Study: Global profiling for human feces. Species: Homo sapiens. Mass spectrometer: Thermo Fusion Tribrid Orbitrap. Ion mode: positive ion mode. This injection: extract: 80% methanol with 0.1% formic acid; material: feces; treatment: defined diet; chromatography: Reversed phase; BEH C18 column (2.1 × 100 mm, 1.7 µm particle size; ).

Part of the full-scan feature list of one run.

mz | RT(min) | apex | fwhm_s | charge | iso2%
289.118 | 5.59 | 7.8e5 | 5 | - | -
151.112 | 5.59 | 4.6e5 | 8 | - | -
373.245 | 5.59 | 2.2e5 | 7 | - | -
147.117 | 5.59 | 1.9e5 | 9 | - | -
441.238 | 5.59 | 1.3e5 | 9 | - | -
175.112 | 5.59 | 1.3e5 | 24 | - | -
298.165 | 5.59 | 9.9e4 | 9 | - | -
373.176 | 5.59 | 9.8e4 | 9 | - | -
341.150 | 5.59 | 9.6e4 | 25 | - | -
279.170 | 5.60 | 1.5e6 | 7 | 1 | -
162.055 | 5.60 | 4.3e5 | 8 | - | -
233.154 | 5.60 | 2.3e5 | 6 | - | -
331.117 | 5.60 | 1.9e5 | 5 | - | -
302.207 | 5.60 | 1.9e5 | 6 | - | -
232.191 | 5.60 | 1.3e5 | 6 | - | -
313.107 | 5.60 | 1.2e5 | 17 | - | -
335.124 | 5.60 | 1.1e5 | 5 | - | -
229.143 | 5.60 | 1.1e5 | 18 | - | -
231.170 | 5.60 | 1.1e5 | 8 | - | -
255.134 | 5.60 | 1.0e5 | 74 | - | -
166.086 | 5.63 | 7.0e5 | 22 | - | -
226.107 | 5.63 | 5.4e5 | 7 | - | -
335.160 | 5.63 | 3.2e5 | 7 | - | -
337.176 | 5.63 | 2.3e5 | 11 | - | -
260.186 | 5.63 | 1.7e5 | 6 | - | -
306.181 | 5.63 | 1.6e5 | 12 | - | -
376.223 | 5.63 | 1.4e5 | 7 | - | -
253.118 | 5.63 | 9.6e4 | 15 | - | -
481.262 | 5.64 | 9.3e5 | 5 | 1 | -
354.145 | 5.64 | 4.5e5 | 6 | - | -
497.236 | 5.64 | 2.9e5 | 5 | - | -
319.165 | 5.64 | 1.6e5 | 11 | - | -
298.674 | 5.64 | 1.4e5 | 14 | - | -
288.123 | 5.64 | 1.3e5 | 12 | - | -
283.668 | 5.64 | 1.2e5 | 8 | - | -
177.055 | 5.66 | 3.3e5 | 8 | - | -
295.165 | 5.66 | 2.1e5 | 8 | - | -
223.060 | 5.66 | 1.6e5 | 9 | - | -
325.082 | 5.68 | 1.8e5 | 5 | - | -
261.039 | 5.68 | 1.1e5 | 8 | - | -
